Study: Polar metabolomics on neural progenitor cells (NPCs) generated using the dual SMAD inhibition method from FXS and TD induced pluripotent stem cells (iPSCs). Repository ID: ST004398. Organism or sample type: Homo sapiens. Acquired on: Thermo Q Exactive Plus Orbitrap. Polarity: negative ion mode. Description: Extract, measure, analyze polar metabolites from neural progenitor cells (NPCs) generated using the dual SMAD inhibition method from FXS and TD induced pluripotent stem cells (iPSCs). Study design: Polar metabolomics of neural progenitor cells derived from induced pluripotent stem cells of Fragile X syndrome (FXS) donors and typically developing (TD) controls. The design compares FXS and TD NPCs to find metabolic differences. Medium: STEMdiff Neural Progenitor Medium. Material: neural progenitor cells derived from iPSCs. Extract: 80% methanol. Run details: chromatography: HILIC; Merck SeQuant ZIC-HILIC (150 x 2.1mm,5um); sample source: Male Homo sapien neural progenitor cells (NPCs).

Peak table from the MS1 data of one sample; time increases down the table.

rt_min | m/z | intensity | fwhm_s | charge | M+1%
7.76 | 142.050 | 6.6e5 | 31 | - | -
7.76 | 170.996 | 2.2e5 | 14 | - | -
7.76 | 187.098 | 1.5e5 | 16 | - | -
7.78 | 160.061 | 1.3e6 | 23 | - | -
7.78 | 176.009 | 8.9e5 | 9 | - | -
7.78 | 135.030 | 3.9e5 | 4 | - | -
7.78 | 72.008 | 3.0e5 | 25 | - | -
7.78 | 178.006 | 2.7e5 | 8 | - | -
7.78 | 109.003 | 2.5e5 | 8 | - | -
7.78 | 106.048 | 1.7e5 | 13 | - | -
7.79 | 293.010 | 3.6e5 | 15 | 1 | 7
7.79 | 281.073 | 1.5e5 | 6 | - | -
7.81 | 259.091 | 5.4e5 | 6 | 1 | 16
7.81 | 73.028 | 3.0e5 | 55 | - | -
7.81 | 292.017 | 2.4e5 | 9 | - | -
7.81 | 211.001 | 1.9e5 | 11 | - | -
7.81 | 212.075 | 1.8e5 | 14 | - | -
7.81 | 158.030 | 1.5e5 | 7 | - | -
7.81 | 347.075 | 5.8e5 | 11 | 1 | 14
7.81 | 306.101 | 5.7e5 | 11 | - | -
7.81 | 299.025 | 2.0e5 | 10 | - | -
7.83 | 193.065 | 8.0e5 | 11 | - | -
7.83 | 135.029 | 2.3e5 | 7 | - | -
7.83 | 664.119 | 2.2e5 | 10 | 1 | 25
7.83 | 242.052 | 1.7e5 | 6 | - | -
7.83 | 182.963 | 1.6e5 | 16 | - | -
7.83 | 305.104 | 1.5e5 | 10 | - | -
7.83 | 377.002 | 1.5e5 | 8 | - | -
7.84 | 383.100 | 5.9e5 | 10 | 1 | 15
7.86 | 271.103 | 8.2e5 | 7 | 1 | 10
7.86 | 211.083 | 3.6e5 | 13 | - | -
7.86 | 310.078 | 2.7e5 | 9 | - | -
7.86 | 122.024 | 2.4e5 | 17 | - | -
7.86 | 103.039 | 1.7e5 | 7 | - | -
7.86 | 144.019 | 1.5e5 | 11 | - | -
7.86 | 245.043 | 4.8e5 | 12 | 1 | 6
7.88 | 357.142 | 6.4e5 | 12 | 1 | 20
7.88 | 141.979 | 2.5e5 | 13 | - | -
7.88 | 190.017 | 2.2e5 | 10 | - | -
7.88 | 167.057 | 1.6e5 | 8 | - | -
7.88 | 249.109 | 1.5e5 | 10 | - | -
7.88 | 397.116 | 1.5e5 | 10 | - | -
7.90 | 188.020 | 7.1e5 | 11 | - | -
7.90 | 353.090 | 2.4e5 | 9 | - | -
7.90 | 192.988 | 1.4e5 | 6 | - | -
7.93 | 387.165 | 1.3e6 | 7 | 1 | 13
7.93 | 283.114 | 1.2e6 | 8 | 1 | 9
7.93 | 292.073 | 4.5e5 | 8 | - | -
7.93 | 119.034 | 2.4e5 | 24 | - | -
7.93 | 294.069 | 1.5e5 | 11 | - | -
7.93 | 242.080 | 6.2e5 | 11 | 1 | 7
7.93 | 226.048 | 1.6e5 | 9 | - | -
7.95 | 256.096 | 8.5e5 | 10 | 1 | 6
7.95 | 310.126 | 7.4e5 | 10 | 1 | 15
7.95 | 135.030 | 7.3e5 | 6 | - | -
7.95 | 117.020 | 6.7e5 | 13 | - | -
7.95 | 197.021 | 6.3e5 | 11 | - | -
7.95 | 112.050 | 4.6e5 | 38 | - | -
7.95 | 176.082 | 4.4e5 | 21 | - | -
7.95 | 143.035 | 4.4e5 | 11 | - | -
7.95 | 182.046 | 3.9e5 | 11 | - | -
7.95 | 172.051 | 3.4e5 | 23 | - | -
7.95 | 201.089 | 2.8e5 | 24 | - | -
7.95 | 180.041 | 2.8e5 | 8 | - | -
7.95 | 178.072 | 2.8e5 | 11 | - | -
7.95 | 132.039 | 2.7e5 | 6 | - | -
7.95 | 135.038 | 2.7e5 | 14 | - | -
7.95 | 220.083 | 2.6e5 | 7 | - | -
7.95 | 197.082 | 2.5e5 | 11 | - | -
7.95 | 93.044 | 2.4e5 | 18 | - | -
7.95 | 164.057 | 2.4e5 | 16 | - | -
7.95 | 126.018 | 2.3e5 | 35 | - | -
7.95 | 137.071 | 2.3e5 | 25 | - | -
7.95 | 174.041 | 2.2e5 | 10 | - | -
7.95 | 160.070 | 2.2e5 | 16 | - | -
7.95 | 76.987 | 2.2e5 | 7 | - | -
7.95 | 124.014 | 2.2e5 | 11 | - | -
7.95 | 149.082 | 2.2e5 | 13 | - | -
7.95 | 136.014 | 2.1e5 | 16 | - | -
7.95 | 107.060 | 2.1e5 | 6 | - | -
7.95 | 164.071 | 2.0e5 | 24 | - | -
7.95 | 215.057 | 2.0e5 | 20 | - | -
7.95 | 163.050 | 1.9e5 | 11 | - | -
7.95 | 74.992 | 1.7e5 | 8 | - | -
7.95 | 124.039 | 1.7e5 | 14 | - | -
7.95 | 123.066 | 1.7e5 | 21 | - | -
7.95 | 174.030 | 1.6e5 | 10 | - | -
7.95 | 127.014 | 1.5e5 | 7 | - | -
7.95 | 151.070 | 1.5e5 | 16 | - | -
7.95 | 112.003 | 1.5e5 | 11 | - | -
7.95 | 229.073 | 1.5e5 | 4 | - | -
7.97 | 366.109 | 9.0e5 | 21 | - | -
7.97 | 179.055 | 8.7e5 | 23 | - | -
7.97 | 89.042 | 5.1e5 | 13 | - | -
7.97 | 85.028 | 5.1e5 | 45 | - | -
7.97 | 95.060 | 3.0e5 | 54 | - | -
7.97 | 141.066 | 2.2e5 | 25 | - | -
7.97 | 153.066 | 1.8e5 | 24 | - | -
7.97 | 99.055 | 1.7e5 | 10 | - | -
7.97 | 189.089 | 1.7e5 | 6 | - | -
